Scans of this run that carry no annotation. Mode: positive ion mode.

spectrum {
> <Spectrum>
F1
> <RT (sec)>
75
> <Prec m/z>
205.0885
m/z	rel. int.
91.0523	122
115.0545	526
117.0586	343
118.0653	1000
119.0686	129
130.0663	208
132.0808	282
142.0659	279
143.0732	690
144.0772	338
146.0601	562
147.0641	85
159.0901	90
170.0593	151
}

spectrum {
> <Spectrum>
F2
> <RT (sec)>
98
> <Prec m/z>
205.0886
m/z	rel. int.
91.0533	107
115.0548	367
117.0595	267
118.0657	1000
119.0688	77
130.0653	193
132.0823	204
142.0651	254
143.0736	628
144.0797	374
146.0604	558
159.0922	102
170.0597	162
188.0706	83
}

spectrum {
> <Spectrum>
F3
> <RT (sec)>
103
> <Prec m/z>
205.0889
m/z	rel. int.
91.0529	97
115.0547	384
116.0577	100
117.0599	250
118.0655	1000
119.0692	107
130.0651	211
132.0805	206
142.0652	335
143.0738	648
144.0806	391
146.0598	563
159.0921	100
170.0598	139
}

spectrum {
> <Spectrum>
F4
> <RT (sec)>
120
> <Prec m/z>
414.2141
m/z	rel. int.
130.0507	166
143.1199	102
147.0769	325
169.1312	53
183.1496	99
197.1287	96
227.1053	139
244.1306	1000
245.1336	197
}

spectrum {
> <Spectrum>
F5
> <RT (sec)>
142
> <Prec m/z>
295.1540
m/z	rel. int.
91.0535	271
118.0666	56
119.0500	433
120.0590	41
136.0765	1000
137.0810	98
}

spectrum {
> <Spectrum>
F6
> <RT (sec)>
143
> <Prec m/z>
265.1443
m/z	rel. int.
103.0534	107
116.0703	73
120.0807	1000
121.0840	102
166.0890	71
}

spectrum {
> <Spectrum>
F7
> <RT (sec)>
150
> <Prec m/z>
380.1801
m/z	rel. int.
112.0858	101
130.0489	134
183.1318	101
200.1523	144
212.1032	45
213.0865	100
227.1128	146
255.1093	247
272.1378	1000
273.1388	99
315.1772	665
316.1754	60
375.1801	236
376.1826	50
}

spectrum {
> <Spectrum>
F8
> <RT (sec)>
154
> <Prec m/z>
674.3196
m/z	rel. int.
147.0768	90
233.1297	135
244.1310	1000
245.1328	101
261.1265	65
268.1663	48
407.1932	48
504.2451	58
}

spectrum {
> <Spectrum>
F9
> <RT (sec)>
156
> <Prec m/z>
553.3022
m/z	rel. int.
147.0769	136
183.1505	108
211.1443	245
227.1055	67
244.1303	1000
245.1316	118
}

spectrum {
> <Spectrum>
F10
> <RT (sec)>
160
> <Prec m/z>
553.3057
m/z	rel. int.
147.0772	120
183.1494	97
211.1456	189
227.1035	60
244.1312	1000
245.1337	97
}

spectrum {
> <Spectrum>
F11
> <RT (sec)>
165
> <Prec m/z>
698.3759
m/z	rel. int.
183.1496	435
199.1108	87
211.1447	473
217.1199	660
226.1201	128
268.1667	219
294.1804	171
312.1931	1000
313.1968	164
318.1668	398
319.1678	91
383.2276	156
482.2961	118
528.3017	281
}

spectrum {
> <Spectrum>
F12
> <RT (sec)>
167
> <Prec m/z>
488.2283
m/z	rel. int.
120.0818	519
129.1047	70
136.0791	72
147.0771	171
211.1452	354
217.1337	324
227.1098	91
229.1557	176
233.1323	71
244.1305	1000
245.1281	338
279.1564	103
341.1837	768
342.1830	132
}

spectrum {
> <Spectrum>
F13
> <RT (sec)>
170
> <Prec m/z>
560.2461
m/z	rel. int.
120.0819	81
141.1029	132
169.0982	179
217.1342	78
245.1157	1000
246.1196	119
316.1669	60
392.1827	58
}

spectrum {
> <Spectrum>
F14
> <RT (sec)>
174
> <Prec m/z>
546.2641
m/z	rel. int.
116.0741	52
120.0790	58
129.1026	78
136.0777	82
171.0838	86
189.0891	41
233.1296	1000
234.1327	183
244.1287	105
261.1239	395
262.1233	67
279.1378	155
280.1424	53
376.1880	104
}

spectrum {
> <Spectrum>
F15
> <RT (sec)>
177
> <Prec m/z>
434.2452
m/z	rel. int.
120.0813	180
129.1028	506
147.0768	382
216.1345	310
217.1347	332
227.1086	179
244.1292	1000
245.1291	241
263.1408	275
297.1896	341
315.2025	275
353.2209	217
369.2499	168
428.2859	170
}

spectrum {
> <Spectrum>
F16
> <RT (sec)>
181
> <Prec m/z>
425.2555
m/z	rel. int.
116.0711	177
169.1339	766
170.1369	80
183.1493	589
184.1533	69
197.1294	489
198.1325	63
211.1458	1000
212.1491	134
215.1414	192
310.2135	97
312.1948	73
}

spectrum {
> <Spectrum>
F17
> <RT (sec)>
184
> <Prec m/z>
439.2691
m/z	rel. int.
126.0555	41
183.1492	110
211.1453	99
229.1558	1000
230.1583	111
326.2093	659
327.2106	130
}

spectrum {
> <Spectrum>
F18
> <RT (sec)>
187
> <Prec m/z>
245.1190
m/z	rel. int.
98.0560	110
103.0546	63
120.0814	639
153.0669	163
154.0741	1000
155.0766	59
172.1117	120
217.1350	78
}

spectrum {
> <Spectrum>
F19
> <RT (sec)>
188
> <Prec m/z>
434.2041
m/z	rel. int.
110.0717	964
120.0818	226
129.1026	945
176.1190	473
207.1486	223
217.1355	171
223.1537	220
226.1202	271
234.1242	209
251.1508	262
263.1399	1000
264.1415	178
289.1592	260
337.1514	189
}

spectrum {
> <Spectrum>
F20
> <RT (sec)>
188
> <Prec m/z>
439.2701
m/z	rel. int.
126.0560	41
183.1490	218
211.1455	199
229.1554	1000
230.1581	128
326.2089	730
327.2118	120
}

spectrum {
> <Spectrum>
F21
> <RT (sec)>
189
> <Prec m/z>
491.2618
m/z	rel. int.
136.0766	216
229.1554	1000
230.1588	156
235.1455	133
245.1307	81
}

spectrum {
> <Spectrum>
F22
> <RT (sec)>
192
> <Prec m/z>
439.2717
m/z	rel. int.
183.1494	234
211.1458	272
229.1561	1000
230.1595	126
326.2100	623
327.2129	104
}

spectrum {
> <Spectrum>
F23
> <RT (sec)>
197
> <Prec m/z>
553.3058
m/z	rel. int.
183.1177	44
200.1413	183
228.1338	61
229.1558	864
230.1584	135
326.2084	1000
327.2103	176
}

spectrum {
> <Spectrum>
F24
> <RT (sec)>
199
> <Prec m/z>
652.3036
m/z	rel. int.
136.0752	113
183.1502	175
211.1451	297
233.1293	133
261.1251	112
279.1356	1000
280.1385	149
374.2064	80
442.1983	84
}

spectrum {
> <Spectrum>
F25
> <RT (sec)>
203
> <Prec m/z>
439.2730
m/z	rel. int.
116.0708	92
183.1495	834
184.1530	120
211.1454	1000
212.1480	117
229.1550	394
230.1586	41
324.2285	83
326.2087	214
}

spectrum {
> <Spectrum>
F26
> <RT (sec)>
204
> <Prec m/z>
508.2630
m/z	rel. int.
120.0796	146
136.0757	489
155.0822	368
183.1500	356
217.1349	348
229.1551	1000
230.1589	176
233.1277	175
244.1673	486
245.1349	193
252.1357	253
261.1273	140
337.2262	567
365.2197	245
}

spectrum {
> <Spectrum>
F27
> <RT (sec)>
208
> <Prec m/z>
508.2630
m/z	rel. int.
120.0803	181
136.0764	552
155.0816	614
183.1502	382
217.1347	587
226.1551	183
233.1289	251
240.1725	207
244.1669	905
252.1356	367
261.1236	174
337.2252	1000
338.2284	183
365.2198	452
}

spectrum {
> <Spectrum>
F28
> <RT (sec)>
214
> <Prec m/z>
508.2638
m/z	rel. int.
120.0807	194
136.0766	483
155.0816	473
183.1492	418
217.1339	608
226.1573	161
233.1308	275
240.1717	214
244.1664	762
252.1352	369
261.1257	209
337.2238	1000
338.2261	204
365.2195	343
}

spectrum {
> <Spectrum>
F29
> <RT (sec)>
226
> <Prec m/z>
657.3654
m/z	rel. int.
171.1495	91
197.1299	40
199.1448	185
263.1407	670
264.1431	97
360.1937	1000
361.1963	249
}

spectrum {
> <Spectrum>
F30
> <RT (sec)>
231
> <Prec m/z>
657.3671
m/z	rel. int.
171.1501	68
197.1292	48
199.1445	151
263.1405	595
264.1448	85
296.1998	41
360.1927	1000
361.1960	232
}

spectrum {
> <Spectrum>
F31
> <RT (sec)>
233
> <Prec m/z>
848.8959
m/z	rel. int.
226.1214	78
227.1060	50
244.1293	364
245.1313	46
266.1221	44
341.1830	1000
342.1842	205
360.1956	79
474.2090	164
475.2074	43
488.2465	42
531.2882	43
684.3551	107
685.3499	63
}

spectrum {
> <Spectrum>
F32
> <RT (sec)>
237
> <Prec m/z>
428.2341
m/z	rel. int.
169.1345	313
171.1161	288
197.1292	435
199.1095	585
263.1405	423
264.1429	93
280.1683	193
296.1981	373
298.1766	1000
299.1800	183
369.2497	162
379.2361	100
397.2460	575
398.2455	118
}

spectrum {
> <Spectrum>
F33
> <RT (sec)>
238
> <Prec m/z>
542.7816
m/z	rel. int.
120.0821	58
129.1025	68
169.1331	208
197.1285	287
226.1564	64
230.1140	281
263.1400	1000
264.1434	160
296.1983	174
298.1773	113
331.1602	105
360.1937	504
361.1986	112
397.2424	89
}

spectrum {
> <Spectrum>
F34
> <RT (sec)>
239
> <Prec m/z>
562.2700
m/z	rel. int.
120.0811	229
129.1015	114
197.1264	117
209.0944	106
217.1352	157
226.1553	378
245.1302	118
263.1407	1000
264.1438	142
303.1759	113
326.1746	215
373.2237	144
389.2153	215
536.2875	190
}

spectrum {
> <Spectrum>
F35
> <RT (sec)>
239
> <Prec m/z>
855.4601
m/z	rel. int.
197.1285	76
199.1114	70
263.1410	254
296.1981	94
298.1776	246
360.1934	1000
361.1956	217
369.2503	61
397.2452	472
398.2486	86
468.3185	78
478.3025	62
496.3132	304
497.3159	76
}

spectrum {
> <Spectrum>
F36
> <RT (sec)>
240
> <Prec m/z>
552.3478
m/z	rel. int.
183.1494	230
211.1454	391
212.1483	51
229.1560	1000
230.1587	117
324.2291	65
}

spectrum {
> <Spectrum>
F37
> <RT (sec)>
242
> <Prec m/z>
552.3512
m/z	rel. int.
183.1497	188
211.1456	324
229.1563	1000
230.1594	114
324.2298	72
}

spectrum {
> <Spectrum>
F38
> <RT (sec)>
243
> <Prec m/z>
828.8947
m/z	rel. int.
209.0930	84
226.1207	221
244.1305	393
245.1320	60
323.1737	74
341.1834	1000
342.1867	177
395.2293	101
406.2097	69
434.2036	208
436.2511	64
526.2698	115
531.2568	72
673.3397	107
}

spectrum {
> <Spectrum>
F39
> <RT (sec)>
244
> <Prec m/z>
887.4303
m/z	rel. int.
155.0822	203
183.1491	228
211.1449	121
233.1303	183
245.1299	114
252.1364	225
261.1259	202
337.2248	765
338.2274	132
365.2193	857
366.2212	160
480.2823	1000
481.2854	287
627.3538	138
}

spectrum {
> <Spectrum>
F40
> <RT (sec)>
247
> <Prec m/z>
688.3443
m/z	rel. int.
116.0710	144
155.0816	140
169.1339	1000
170.1364	81
197.1275	170
217.1327	72
245.1281	93
338.1347	672
339.1423	123
409.2096	521
410.2299	84
437.2038	386
438.2053	91
573.3157	109
}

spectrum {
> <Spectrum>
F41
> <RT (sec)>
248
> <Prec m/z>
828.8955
m/z	rel. int.
209.0935	87
226.1204	214
244.1301	422
245.1316	60
323.1714	91
341.1827	1000
342.1846	160
395.2290	91
406.2083	85
434.2032	239
435.2042	63
526.2698	106
531.2581	62
673.3416	109
}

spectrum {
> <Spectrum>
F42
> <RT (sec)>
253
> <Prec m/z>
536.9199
m/z	rel. int.
120.0815	275
129.1016	330
136.0759	160
169.1335	248
197.1281	191
215.1233	135
217.1335	302
226.1550	600
240.1370	220
245.1292	252
263.1394	1000
264.1451	214
326.1712	179
389.1996	177
}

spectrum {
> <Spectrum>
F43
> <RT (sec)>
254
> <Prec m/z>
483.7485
m/z	rel. int.
169.1348	786
197.1293	697
263.1398	959
264.1418	219
292.1305	209
294.1819	152
296.1978	1000
297.2005	180
310.1409	322
360.1936	391
381.2141	257
393.2493	180
395.2638	346
409.2077	256
}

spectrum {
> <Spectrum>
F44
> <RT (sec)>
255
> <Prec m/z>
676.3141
m/z	rel. int.
120.0821	98
129.1026	104
166.0879	79
201.1089	85
209.0951	78
217.1343	139
226.1573	248
229.1019	101
245.1296	112
263.1404	1000
264.1437	159
326.1742	95
376.1717	194
389.2156	129
}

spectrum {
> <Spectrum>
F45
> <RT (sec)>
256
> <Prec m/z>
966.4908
m/z	rel. int.
169.1337	44
263.1407	209
360.1945	1000
361.1951	195
381.2135	66
409.2087	166
480.2816	47
508.2772	190
509.2787	55
}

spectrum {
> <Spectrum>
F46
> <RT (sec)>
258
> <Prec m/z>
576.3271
m/z	rel. int.
155.0824	301
183.1488	373
231.1712	338
240.1589	183
313.6918	235
331.1949	243
342.2043	454
356.2011	185
390.7321	1000
391.2337	329
404.7297	948
405.2280	466
410.2488	225
447.2683	182
}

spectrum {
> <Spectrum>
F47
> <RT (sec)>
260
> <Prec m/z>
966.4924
m/z	rel. int.
169.1334	41
263.1404	211
264.1423	43
310.1406	51
360.1926	1000
361.1979	164
381.2114	49
409.2100	146
410.2126	51
480.2803	56
508.2762	148
509.2815	53
}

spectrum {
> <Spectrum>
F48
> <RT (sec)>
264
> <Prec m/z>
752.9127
m/z	rel. int.
183.1494	46
211.1456	59
263.1408	638
264.1430	100
308.1973	44
360.1928	1000
361.1961	210
638.3530	53
}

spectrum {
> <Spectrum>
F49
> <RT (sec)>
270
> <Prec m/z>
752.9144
m/z	rel. int.
183.1502	46
263.1402	601
264.1434	100
308.1966	43
360.1931	1000
361.1954	220
638.3538	45
}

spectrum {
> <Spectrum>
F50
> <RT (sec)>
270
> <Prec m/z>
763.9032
m/z	rel. int.
126.0553	48
183.1488	145
195.1136	50
211.1466	117
263.1404	537
264.1413	64
308.1964	80
360.1924	1000
361.1958	266
382.1736	43
409.2405	44
707.3994	184
707.8984	190
708.3979	73
}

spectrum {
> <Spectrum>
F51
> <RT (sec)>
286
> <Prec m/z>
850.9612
m/z	rel. int.
169.1337	617
183.1498	262
197.1283	146
211.1451	274
231.1714	488
324.2294	169
338.1348	608
409.2081	585
410.2173	128
437.2033	1000
438.2065	209
441.3056	292
461.2700	122
550.2868	261
}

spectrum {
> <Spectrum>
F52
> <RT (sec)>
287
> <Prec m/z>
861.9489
m/z	rel. int.
169.1347	1000
183.1491	351
197.1267	264
211.1455	331
231.1725	656
338.1369	855
409.2062	762
437.2042	996
438.2038	259
441.3060	394
500.2881	302
550.2858	264
649.8185	304
812.9612	228
}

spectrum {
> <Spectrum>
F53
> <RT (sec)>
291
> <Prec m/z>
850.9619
m/z	rel. int.
169.1345	534
183.1490	197
197.1279	161
211.1440	314
231.1712	513
324.2303	221
338.1345	573
409.2093	613
437.2036	1000
438.2052	246
441.3070	314
461.2715	117
550.2856	269
607.3091	139
}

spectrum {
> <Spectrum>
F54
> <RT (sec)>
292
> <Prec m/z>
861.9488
m/z	rel. int.
169.1341	700
183.1488	231
197.1288	147
211.1423	414
231.1720	578
241.0802	163
338.1338	757
409.2100	635
437.2034	1000
438.2066	206
441.3078	276
550.2840	311
741.9421	180
742.4501	182
}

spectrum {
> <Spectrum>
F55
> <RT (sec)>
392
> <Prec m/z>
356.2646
m/z	rel. int.
96.0796	99
142.0867	277
310.2746	1000
311.2792	199
}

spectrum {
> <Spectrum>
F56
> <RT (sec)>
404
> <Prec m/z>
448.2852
m/z	rel. int.
107.0505	58
135.0647	67
216.1036	127
234.1129	483
235.1157	91
262.1110	87
402.2998	1000
403.3024	254
404.3018	47
}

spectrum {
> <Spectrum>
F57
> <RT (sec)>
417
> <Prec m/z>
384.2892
m/z	rel. int.
124.1132	96
152.1057	90
168.1037	68
170.1173	628
171.1182	91
198.1113	82
216.1228	54
336.2909	112
338.3065	1000
339.3075	202
382.2941	67
}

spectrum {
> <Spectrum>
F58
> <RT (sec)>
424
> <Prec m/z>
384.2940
m/z	rel. int.
124.1132	122
133.0654	112
152.1073	153
170.1190	232
171.1203	40
198.1141	114
338.3074	1000
339.3102	219
}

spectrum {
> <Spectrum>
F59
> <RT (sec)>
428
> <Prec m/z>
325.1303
m/z	rel. int.
152.0633	132
165.0719	176
167.0866	1000
177.0704	379
178.0778	635
179.0860	458
194.0741	195
195.0813	990
196.0842	119
205.0682	700
206.0715	205
223.0766	789
224.0804	154
233.0645	231
}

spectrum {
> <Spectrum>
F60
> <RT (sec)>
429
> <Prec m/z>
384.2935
m/z	rel. int.
124.1136	113
133.0653	61
152.1071	138
170.1188	301
171.1202	42
198.1135	181
216.1246	50
338.3068	1000
339.3083	188
}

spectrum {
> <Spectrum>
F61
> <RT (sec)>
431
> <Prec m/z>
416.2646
m/z	rel. int.
108.0797	85
136.0766	103
154.0918	67
182.0814	283
184.0809	79
202.0919	335
203.0923	64
248.0978	58
322.2722	71
368.2810	61
370.2773	1000
371.2805	234
372.2827	54
}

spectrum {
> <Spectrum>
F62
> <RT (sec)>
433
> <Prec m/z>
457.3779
m/z	rel. int.
112.0729	97
116.0694	344
158.0830	209
380.3167	342
381.3190	205
398.3274	1000
399.3275	248
}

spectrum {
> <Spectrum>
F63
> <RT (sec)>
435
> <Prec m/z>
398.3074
m/z	rel. int.
98.0578	49
138.1297	47
144.0661	62
166.1251	44
184.1340	501
185.1360	69
212.1277	53
352.3224	1000
353.3241	265
}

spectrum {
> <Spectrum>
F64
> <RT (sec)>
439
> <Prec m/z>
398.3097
m/z	rel. int.
98.0593	54
128.0696	45
138.1279	148
156.0669	42
166.1234	49
184.1334	375
212.1280	51
352.3209	1000
353.3239	248
}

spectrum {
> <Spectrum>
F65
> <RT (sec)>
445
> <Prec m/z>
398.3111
m/z	rel. int.
98.0584	47
128.0709	42
138.1284	149
156.0659	41
166.1237	55
184.1340	297
212.1292	48
352.3228	1000
353.3248	265
}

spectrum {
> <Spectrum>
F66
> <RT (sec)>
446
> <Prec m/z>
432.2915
m/z	rel. int.
172.1117	129
200.1069	170
218.1191	530
219.1215	62
246.1131	62
386.3067	1000
387.3076	289
}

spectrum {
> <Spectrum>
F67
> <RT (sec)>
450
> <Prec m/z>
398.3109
m/z	rel. int.
98.0584	46
128.0698	44
138.1282	146
156.0661	56
166.1229	59
184.1339	342
185.1366	42
212.1290	63
230.1403	48
352.3223	1000
353.3241	270
}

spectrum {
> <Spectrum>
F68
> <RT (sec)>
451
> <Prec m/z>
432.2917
m/z	rel. int.
172.1119	138
200.1071	121
218.1190	463
219.1208	70
246.1135	97
264.1245	44
386.3060	1000
387.3075	284
388.3111	43
}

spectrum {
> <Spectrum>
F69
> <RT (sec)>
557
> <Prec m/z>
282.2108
m/z	rel. int.
106.0660	52
134.0969	1000
135.0996	91
210.1281	161
211.1358	176
}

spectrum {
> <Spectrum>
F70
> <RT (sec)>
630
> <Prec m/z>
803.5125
m/z	rel. int.
301.1429	133
413.2666	1000
414.2677	243
}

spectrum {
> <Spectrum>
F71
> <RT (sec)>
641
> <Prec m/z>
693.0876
m/z	rel. int.
299.0604	1000
402.9818	899
418.9915	829
}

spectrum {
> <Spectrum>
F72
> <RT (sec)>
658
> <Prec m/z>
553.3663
m/z	rel. int.
551.3763	1000
}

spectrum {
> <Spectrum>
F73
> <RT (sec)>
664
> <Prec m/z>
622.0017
m/z	rel. int.
289.9462	203
331.9586	186
351.9618	183
393.9703	293
415.9752	169
455.9886	345
475.9915	232
477.9882	526
540.0068	1000
541.0059	158
558.0143	296
}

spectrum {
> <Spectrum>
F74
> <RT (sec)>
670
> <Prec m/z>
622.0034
m/z	rel. int.
269.9340	197
393.9738	317
413.9713	229
475.9973	226
477.9859	517
540.0030	1000
541.0065	237
558.0159	264
}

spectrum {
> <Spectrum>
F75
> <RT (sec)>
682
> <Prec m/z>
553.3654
m/z	rel. int.
263.1985	97
312.1738	40
313.1834	1000
314.1839	229
315.1796	60
551.3745	71
}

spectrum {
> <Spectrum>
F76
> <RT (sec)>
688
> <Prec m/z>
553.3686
m/z	rel. int.
263.1992	61
313.1826	1000
314.1837	189
315.1783	62
}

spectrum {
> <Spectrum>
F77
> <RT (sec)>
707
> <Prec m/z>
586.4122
m/z	rel. int.
306.1256	106
362.1904	219
363.1935	41
418.2495	388
419.2545	155
474.3120	1000
475.3152	365
476.3178	71
530.3727	300
531.3802	129
}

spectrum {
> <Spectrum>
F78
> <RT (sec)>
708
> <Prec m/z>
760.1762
m/z	rel. int.
223.0633	370
225.0439	527
239.0985	183
281.0525	565
285.0103	317
299.0619	919
300.0621	344
341.0164	275
355.0700	1000
356.0721	302
357.0659	178
359.0296	524
415.0327	217
429.0868	157
}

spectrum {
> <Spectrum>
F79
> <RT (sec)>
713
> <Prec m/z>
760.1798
m/z	rel. int.
149.0443	215
167.0558	198
221.0843	312
225.0438	384
239.0964	408
281.0518	508
299.0634	1000
300.0649	329
341.0199	304
344.9767	180
355.0717	529
359.0318	617
360.0306	264
415.0363	301
}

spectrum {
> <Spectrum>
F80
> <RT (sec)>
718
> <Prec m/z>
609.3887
m/z	rel. int.
283.2668	1000
311.2986	344
369.2042	736
441.2273	748
}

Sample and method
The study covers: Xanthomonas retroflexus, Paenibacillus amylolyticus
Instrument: microTOF LC
Preparation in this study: Agar plugs extracted with methanol, butanol and ethyl acetate, pooled, dried and redissolved in 20% methanol. Kinetex C18 column, water/acetonitrile with formic acid gradient, micrOTOF-Q II, positive ESI, data-dependent MS/MS.
Run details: extract: pooled methanol, butanol and ethyl acetate; time: 48 h; medium: 50% tryptic soy agar
Dataset: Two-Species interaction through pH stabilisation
